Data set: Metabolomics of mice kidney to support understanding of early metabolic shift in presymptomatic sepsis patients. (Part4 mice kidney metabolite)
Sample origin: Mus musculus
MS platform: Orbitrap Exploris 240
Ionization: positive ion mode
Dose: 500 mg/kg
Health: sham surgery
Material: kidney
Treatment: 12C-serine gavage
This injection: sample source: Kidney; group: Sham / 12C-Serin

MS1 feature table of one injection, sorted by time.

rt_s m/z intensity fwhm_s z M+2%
430 626.156 7.1e5 3 - -
430 764.409 6.5e5 4 - -
430 767.077 6.5e5 4 3 -
430 785.929 6.4e5 3 - -
430 693.763 6.1e5 3 - -
430 614.335 6.1e5 4 - -
430 766.523 6.0e5 5 - -
430 675.968 6.0e5 4 1 -
430 693.862 5.3e5 3 - -
430 752.961 4.5e5 3 - -
430 677.565 4.4e5 3 - -
430 864.146 4.2e5 4 - -
430 850.444 4.1e5 3 - -
430 690.872 4.0e5 3 - -
430 107.085 3.9e5 4 - -
430 756.396 3.5e5 3 - -
431 865.473 2.0e6 3 3 -
431 453.259 1.4e6 3 - -
431 777.422 1.4e6 7 - -
431 699.880 1.3e6 3 - -
431 834.441 1.3e6 3 - -
431 625.792 1.2e6 4 - -
431 699.680 1.1e6 3 - -
431 699.581 9.5e5 3 - -
431 674.086 9.0e5 3 - -
431 358.270 8.1e5 7 - -
431 777.312 7.9e5 4 - -
431 705.793 7.3e5 3 - -
431 699.981 7.0e5 3 - -
431 705.650 6.9e5 3 - -
431 716.831 6.7e5 3 - -
431 830.356 6.5e5 3 - -
431 823.093 6.3e5 3 - -
431 780.637 4.9e5 3 - -
431 151.112 4.4e5 4 - -
431 680.758 4.4e5 4 - -
431 761.246 4.3e5 4 - -
431 845.430 4.1e5 3 - -
431 754.962 4.0e5 3 - -
431 773.399 3.6e5 7 - -
431 109.101 3.5e5 3 - -
431 84.960 2.7e5 12 - -
432 344.255 1.7e6 3 - -
432 701.404 1.3e6 3 - -
432 842.720 1.0e6 3 1 -
432 733.062 9.8e5 3 - -
432 732.951 9.4e5 3 3 -
432 701.152 8.7e5 2 - -
432 777.200 6.3e5 5 3 -
432 725.402 5.6e5 3 - -
432 761.417 5.1e5 5 - -
432 724.722 4.7e5 3 - -
432 777.753 3.6e5 3 - -
432 777.090 3.3e5 3 - -
432 839.977 2.0e6 3 1 -
432 672.784 1.9e6 3 - -
432 843.222 1.8e6 3 - -
432 672.183 1.6e6 3 1 -
432 726.802 1.5e6 3 - -
432 789.764 1.3e6 3 - -
432 843.474 1.3e6 3 - -
432 701.652 1.2e6 3 - -
432 711.089 1.1e6 4 - -
432 789.874 1.1e6 3 3 -
432 710.988 1.1e6 5 - -
432 672.985 9.5e5 3 - -
432 711.188 9.0e5 3 - -
432 560.654 8.9e5 4 - -
432 659.857 6.6e5 3 - -
432 677.366 6.4e5 3 1 -
432 790.098 6.3e5 5 - -
432 732.838 6.1e5 3 3 -
432 803.099 5.9e5 3 3 -
432 710.789 5.5e5 4 2 -
432 803.598 5.3e5 3 - -
432 636.076 5.2e5 4 - -
432 167.107 3.4e5 11 - -
433 726.945 1.3e6 3 - -
433 758.400 1.2e6 3 - -
433 619.344 1.2e6 3 2 -
433 789.986 1.2e6 3 - -
433 726.659 1.1e6 3 - -
433 847.601 1.1e6 3 3 -
433 771.404 9.9e5 3 - -
433 560.487 9.5e5 3 - -
433 686.592 9.5e5 3 - -
433 686.791 9.4e5 3 - -
433 758.201 9.3e5 2 - -
433 726.516 9.3e5 3 - -
433 847.431 8.2e5 3 3 -
433 537.820 7.5e5 3 - -
433 727.230 5.3e5 3 - -
433 758.100 5.3e5 3 - -
433 830.654 4.7e5 5 - -
433 882.465 3.0e5 8 - -
434 945.284 1.7e6 3 2 -
434 770.256 1.6e6 3 - -
434 757.030 1.6e6 3 - -
434 758.502 1.5e6 3 - -
434 562.320 1.4e6 3 2 -
434 758.301 1.3e6 3 - -
434 770.425 1.3e6 3 - -
434 631.027 1.2e6 3 - -
434 758.601 1.1e6 3 - -
434 562.571 1.1e6 4 - -
434 771.306 1.0e6 3 - -
434 857.985 1.0e6 3 - -
434 830.250 9.2e5 3 - -
434 771.204 9.2e5 3 - -
434 946.037 8.9e5 3 - -
434 824.570 8.1e5 4 - -
434 857.732 8.1e5 3 2 -
434 771.506 8.0e5 4 - -
434 630.360 8.0e5 3 - -
434 842.773 7.3e5 3 - -
434 830.455 7.3e5 6 - -
434 770.591 7.1e5 3 - -
434 813.779 7.1e5 3 3 -
434 945.032 6.7e5 3 - -
434 842.556 6.1e5 3 - -
434 760.827 6.0e5 3 - -
434 842.334 5.9e5 3 - -
434 606.326 5.2e5 3 - -
434 833.256 4.7e5 3 - -
434 769.922 4.2e5 5 - -
434 273.167 3.0e5 3 - -
434 782.813 1.9e6 3 - -
434 782.414 1.9e6 3 2 -
434 869.460 1.4e6 3 - -
434 869.348 1.4e6 3 3 -
434 869.236 1.2e6 3 3 -
434 825.213 9.1e5 3 - -
434 573.338 7.6e5 3 - -
434 824.960 6.8e5 3 2 -
434 777.689 6.8e5 3 - -
434 711.557 5.4e5 2 - -
434 852.463 5.3e5 3 - -
434 330.239 4.7e5 3 - -
434 809.443 3.3e5 3 - -
434 783.116 3.2e5 3 - -
435 332.197 1.9e6 3 - -
435 327.170 1.7e6 3 - -
435 155.047 1.2e6 2 - -
435 177.112 1.1e6 3 - -
435 199.094 9.4e5 3 - -
435 103.039 8.5e5 3 - -
435 782.311 8.1e5 3 - -
435 649.236 6.2e5 3 - -
435 869.790 5.6e5 3 - -
435 741.696 4.6e5 3 - -
435 101.060 3.4e5 6 - -
435 689.393 5.3e5 5 - -
435 861.492 5.3e5 3 - -
436 613.429 1.6e6 3 - -
436 669.112 1.2e6 3 - -
436 669.363 1.0e6 3 - -
436 863.214 8.1e5 4 - -
436 668.861 7.1e5 3 - -
436 392.255 6.1e5 3 - -
436 163.060 5.0e5 3 - -
436 876.459 4.9e5 5 - -
436 876.056 3.9e5 3 - -
436 791.417 3.8e5 3 - -
436 861.996 2.3e5 3 - -
437 863.466 9.2e5 4 - -
437 88.021 7.5e5 3 - -
437 797.989 7.1e5 3 - -
437 843.981 6.5e5 3 - -
437 151.112 6.4e5 3 - -
437 179.107 6.3e5 5 - -
437 794.107 6.3e5 3 - -
437 675.186 6.1e5 3 - -
437 675.388 5.2e5 3 - -
437 844.235 4.6e5 5 - -
437 181.071 4.4e5 3 - -
437 133.101 4.0e5 3 - -
437 861.739 3.6e5 3 - -
437 843.483 3.5e5 3 - -
437 93.070 2.9e5 3 - -
437 169.122 2.3e5 5 - -
437 211.094 1.8e6 3 - -
437 231.207 1.7e6 3 - -
437 747.179 1.4e6 4 - -
437 842.253 1.4e6 3 - -
437 842.053 1.4e6 3 - -
437 747.429 1.2e6 3 - -
437 690.870 1.0e6 3 2 -
437 854.811 1.0e6 3 - -
437 225.043 9.8e5 3 - -
437 854.698 8.5e5 3 - -
437 769.330 8.2e5 3 - -
437 769.430 8.0e5 3 - -
437 746.929 7.8e5 3 - -
437 203.128 7.3e5 3 - -
437 854.588 6.7e5 3 - -
437 171.102 6.6e5 3 - -
437 189.112 6.5e5 3 - -
437 714.666 6.3e5 3 - -
437 684.943 6.0e5 3 - -
437 769.229 5.9e5 3 - -
437 747.681 5.8e5 4 - -
437 691.120 5.7e5 3 - -
437 775.990 5.3e5 3 - -
437 769.532 5.0e5 3 - -
437 961.535 4.5e5 3 - -
437 684.798 4.4e5 3 - -
437 685.228 4.4e5 3 - -
437 740.426 3.9e5 3 - -
437 739.935 3.7e5 5 - -
437 737.542 3.6e5 3 - -
437 123.117 3.4e5 9 - -
437 819.381 3.3e5 5 - -
437 107.085 2.6e5 6 - -
437 183.102 2.6e5 8 - -
438 841.852 1.5e6 3 - -
438 714.918 1.4e6 3 2 -
438 715.169 1.1e6 3 - -
438 842.452 9.0e5 4 - -
438 651.353 8.5e5 3 - -
438 651.603 7.3e5 3 - -
438 701.878 6.8e5 3 - -
438 776.193 6.3e5 9 - -
438 701.712 5.0e5 3 3 -
438 820.429 4.1e5 5 - -
438 819.210 3.9e5 5 - -
439 172.133 1.7e6 3 - -
439 227.125 1.5e6 3 - -
439 101.096 1.3e6 3 - -
439 155.107 7.1e5 7 - -
439 804.208 4.9e5 5 - -
439 83.085 4.6e5 3 - -
439 173.117 4.3e5 4 - -
439 185.115 4.1e5 5 - -
439 109.101 3.7e5 7 - -
439 195.138 3.4e5 6 - -
440 358.270 1.8e6 3 - -
440 380.252 5.6e5 3 - -
440 195.099 4.4e5 3 - -
441 720.725 9.6e5 3 - -
441 864.667 6.5e5 4 - -
441 730.006 6.4e5 3 - -
441 720.559 5.9e5 4 - -
441 864.468 4.4e5 4 - -
442 569.983 1.1e6 3 3 -
442 198.149 1.0e6 3 - -
442 791.414 5.3e5 5 - -
443 713.377 1.5e6 3 - -
443 713.276 1.4e6 3 - -
443 853.814 1.1e6 3 3 -
443 89.071 1.1e6 3 - -
443 660.706 7.1e5 3 - -
443 891.467 6.8e5 3 - -
443 177.127 5.7e5 3 - -
443 186.149 3.3e5 4 - -
444 792.415 1.6e6 3 - -
444 792.307 1.5e6 4 - -
444 792.195 1.4e6 3 3 -
444 713.176 1.2e6 3 - -
444 183.138 1.2e6 3 - -
444 758.303 1.2e6 3 - -
444 713.477 1.1e6 3 - -
444 758.204 9.9e5 5 - -
444 891.221 9.8e5 3 - -
444 891.345 8.9e5 3 - -
444 891.095 8.8e5 3 - -
444 842.560 8.3e5 2 - -
444 713.077 7.5e5 3 - -
444 151.096 4.3e5 9 - -
444 774.901 4.1e5 3 - -
444 761.844 1.8e6 5 - -
444 761.734 1.6e6 5 - -
444 857.074 1.2e6 5 - -
444 761.621 1.2e6 5 3 -
444 685.760 1.1e6 3 - -
444 856.822 1.1e6 4 - -
444 222.146 8.6e5 3 - -
444 95.085 7.9e5 3 - -
444 856.569 6.8e5 4 - -
444 761.511 6.6e5 5 - -
444 201.149 6.0e5 3 - -
445 856.948 1.5e6 3 - -
445 903.257 1.4e6 3 2 -
445 289.212 1.1e6 3 - -
445 857.200 6.4e5 4 - -
445 818.212 4.6e5 7 - -
445 829.197 1.8e6 3 - -
445 903.510 1.1e6 3 - -
445 636.695 6.3e5 3 - -
445 724.485 4.9e5 3 - -
446 350.181 2.0e6 3 - -
446 812.458 1.7e6 3 2 -
446 828.945 1.7e6 3 2 -
446 663.559 1.5e6 3 - -
446 762.069 1.4e6 5 - -
446 663.359 1.3e6 3 - -
446 663.760 8.8e5 3 - -
447 778.407 1.8e6 3 - -
447 875.456 1.8e6 3 - -
447 875.082 1.5e6 3 2 -
447 700.568 1.3e6 3 - -
447 700.267 1.3e6 3 - -
447 700.468 1.2e6 3 - -
447 761.907 8.9e5 3 - -
447 777.849 7.9e5 3 - -
448 910.505 2.0e6 3 - -
448 728.205 2.0e6 3 - -
448 607.340 1.8e6 3 - -
448 910.254 1.7e6 3 2 -
448 652.555 1.3e6 3 - -
448 607.005 8.7e5 3 - -
448 748.621 1.9e6 3 - -
449 309.227 1.7e6 5 - -
449 748.821 1.3e6 2 - -
450 782.421 1.9e6 3 - -
450 767.829 1.5e6 3 - -
450 203.086 9.4e5 5 - -
450 762.030 6.5e5 5 - -
452 155.107 6.1e5 13 - -
453 783.839 1.5e6 3 - -
453 428.183 1.2e6 3 - -
454 783.638 1.2e6 3 - -
454 158.027 1.3e6 2 - -
456 214.180 1.9e6 3 - -
456 743.624 1.6e6 2 - -
456 619.688 1.1e6 3 - -
456 878.752 2.1e6 3 - -
456 878.652 2.0e6 3 - -
456 878.551 1.8e6 3 - -
456 743.423 1.5e6 3 - -
456 799.138 1.3e6 4 - -
456 743.825 1.2e6 3 - -
456 799.230 1.1e6 3 - -
457 799.048 1.9e6 3 - -
457 798.867 1.6e6 3 - -
457 878.850 1.5e6 3 - -
457 703.750 1.0e6 3 - -
457 732.462 9.6e5 3 - -
458 798.958 1.8e6 3 - -
458 203.128 1.0e6 3 - -
458 216.196 9.1e5 3 - -
458 181.122 7.2e5 3 - -
459 205.143 1.4e6 2 - -
459 381.254 1.2e6 3 - -
459 570.423 1.1e6 3 - -
460 824.652 6.7e5 4 - -
460 201.149 3.1e5 6 - -
461 332.161 1.8e6 3 - -
461 384.296 1.2e6 4 - -
461 708.088 1.2e6 3 - -
461 257.222 1.2e6 3 - -
461 337.116 9.4e5 3 - -
461 144.138 5.0e5 3 - -
461 297.204 3.9e5 7 - -
462 367.269 8.5e5 5 - -
462 163.075 7.8e5 5 - -
462 682.291 2.7e5 3 - -
462 279.102 2.5e5 3 - -
462 381.298 2.9e5 3 - -
463 259.238 1.6e6 3 - -
464 217.122 1.4e6 3 - -
464 299.062 1.3e6 3 - -
464 495.224 1.1e6 3 - -
465 113.060 7.7e5 4 - -
465 304.894 5.1e5 72 - -
465 199.180 4.1e5 5 - -
465 891.659 1.8e6 3 - -
465 891.758 1.8e6 3 - -
465 810.690 1.8e6 4 - -
465 266.152 1.7e6 4 - -
465 810.780 1.4e6 4 - -
465 298.178 1.4e6 3 - -
465 177.055 1.4e6 2 - -
465 810.871 1.3e6 3 - -
465 243.195 1.2e6 3 - -
465 891.360 1.2e6 3 2 -
465 891.261 8.4e5 3 - -
465 242.212 8.0e5 3 - -
465 227.212 7.8e5 3 - -
465 810.962 6.9e5 4 - -
466 810.324 1.6e6 2 - -
466 95.085 5.5e5 7 - -
466 235.133 4.1e5 7 - -
467 109.101 1.7e6 4 - -
467 241.177 8.0e5 3 - -
467 617.357 4.2e5 3 - -
467 314.850 3.7e5 70 - -
468 195.138 3.1e5 8 - -
469 346.222 7.3e5 3 - -
469 175.112 6.9e5 3 - -
469 219.138 3.0e5 4 - -
469 225.043 1.1e6 3 - -
469 264.055 7.0e5 3 - -
469 237.079 6.7e5 3 - -
469 249.149 6.0e5 6 - -
470 448.218 1.8e6 3 - -
470 240.196 4.0e5 3 - -
471 265.104 1.0e6 3 - -
471 170.154 8.1e5 3 - -
471 237.157 5.8e5 3 - -
471 241.141 4.2e5 3 - -
